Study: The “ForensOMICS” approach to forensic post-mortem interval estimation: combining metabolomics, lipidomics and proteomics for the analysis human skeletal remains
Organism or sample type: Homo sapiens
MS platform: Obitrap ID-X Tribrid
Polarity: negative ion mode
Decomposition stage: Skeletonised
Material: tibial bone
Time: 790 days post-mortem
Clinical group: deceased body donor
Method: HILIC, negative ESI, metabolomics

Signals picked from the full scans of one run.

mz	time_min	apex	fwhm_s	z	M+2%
672.147	3.01	5.4e4	6	1	51
467.336	3.03	3.8e4	5	-	-
795.144	3.04	2.6e4	6	-	-
446.261	3.04	2.4e4	20	-	-
639.537	3.05	2.9e4	3	-	-
407.188	3.05	2.3e4	8	-	-
753.622	3.05	2.3e4	7	-	-
466.360	3.07	3.8e4	5	-	-
930.578	3.07	2.3e4	6	-	-
844.412	3.07	2.2e4	16	-	-
495.367	3.08	3.5e4	6	-	-
556.878	3.08	3.1e4	23	-	-
510.389	3.09	3.2e4	6	-	-
929.574	3.10	3.3e4	6	-	-
730.826	3.10	2.6e4	19	-	-
805.173	3.11	6.9e4	6	1	62
718.853	3.11	3.0e4	21	-	-
655.419	3.12	6.2e4	4	1	-
967.566	3.12	4.8e4	5	1	41
464.312	3.12	3.5e4	6	-	-
994.586	3.12	3.3e4	5	1	-
354.290	3.12	2.7e4	8	-	-
383.145	3.12	2.6e4	21	-	-
822.163	3.12	2.4e4	9	1	74
1091.572	3.12	2.3e4	6	1	-
445.219	3.12	2.3e4	21	-	-
724.870	3.12	2.2e4	22	-	-
627.446	3.13	3.1e4	6	-	-
881.170	3.14	7.1e4	5	1	55
977.595	3.14	4.8e4	5	1	-
995.148	3.14	3.0e4	4	1	81
949.157	3.14	2.8e4	6	-	-
452.373	3.14	2.3e4	4	-	-
656.823	3.15	4.6e4	21	-	-
459.346	3.16	7.4e4	7	-	-
493.334	3.16	4.4e4	5	1	-
724.809	3.16	3.0e4	20	-	-
437.268	3.16	2.7e4	4	-	-
644.849	3.16	2.3e4	21	-	-
535.384	3.17	3.2e4	16	-	-
508.874	3.17	3.1e4	24	-	-
518.300	3.17	2.1e4	15	-	-
456.250	3.17	2.1e4	14	-	-
370.273	3.18	5.3e4	5	1	-
423.307	3.19	3.5e4	12	-	-
460.349	3.19	2.9e4	7	-	-
553.329	3.19	2.7e4	22	-	-
504.864	3.20	3.1e4	29	-	-
640.839	3.20	2.3e4	23	-	-
792.796	3.21	2.5e4	19	-	-
420.905	3.21	2.2e4	14	-	-
560.347	3.22	4.9e4	15	-	-
687.594	3.22	3.2e4	11	-	-
540.371	3.22	2.2e4	9	-	-
382.339	3.23	6.1e4	13	-	-
579.424	3.23	2.5e4	6	-	-
412.121	3.25	7.0e4	19	-	-
650.866	3.25	5.4e4	21	-	-
467.409	3.25	3.4e4	5	-	-
853.656	3.25	3.0e4	3	-	-
576.861	3.27	3.1e4	21	-	-
589.369	3.27	3.1e4	4	-	-
620.456	3.27	2.2e4	9	-	-
533.422	3.28	2.7e4	6	-	-
445.258	3.31	9.8e4	24	-	-
677.431	3.31	8.5e4	7	1	-
517.298	3.31	5.1e4	19	-	-
726.384	3.31	4.8e4	30	1	-
396.216	3.31	2.5e4	6	-	-
603.308	3.32	2.4e4	12	-	-
730.327	3.33	6.0e4	5	-	-
588.428	3.33	3.7e4	8	-	-
557.455	3.33	3.5e4	15	-	-
373.044	3.33	3.3e4	6	-	-
732.329	3.33	2.2e4	24	-	-
849.198	3.34	3.7e4	6	1	73
772.483	3.36	5.6e4	8	1	54
688.389	3.36	4.9e4	8	1	-
468.337	3.36	3.7e4	13	1	-
525.378	3.36	3.6e4	6	-	-
370.159	3.36	3.0e4	14	-	-
601.376	3.36	2.9e4	5	-	-
572.342	3.36	2.9e4	8	1	-
377.294	3.36	2.3e4	10	-	-
671.295	3.36	2.2e4	15	-	-
765.513	3.37	9.6e4	6	1	16
641.374	3.37	7.6e4	12	1	34
536.197	3.37	5.2e4	10	-	-
439.352	3.37	4.9e4	8	1	-
617.182	3.37	3.6e4	7	-	-
404.289	3.37	3.2e4	7	-	-
532.822	3.37	2.6e4	8	-	-
510.349	3.37	2.4e4	6	-	-
497.315	3.37	2.4e4	5	-	-
451.308	3.38	9.5e4	11	1	-
691.534	3.38	9.5e4	6	1	21
381.193	3.38	9.0e4	4	1	-
648.368	3.38	7.9e4	10	1	48
468.313	3.38	7.9e4	5	1	-
584.396	3.38	7.8e4	9	1	-
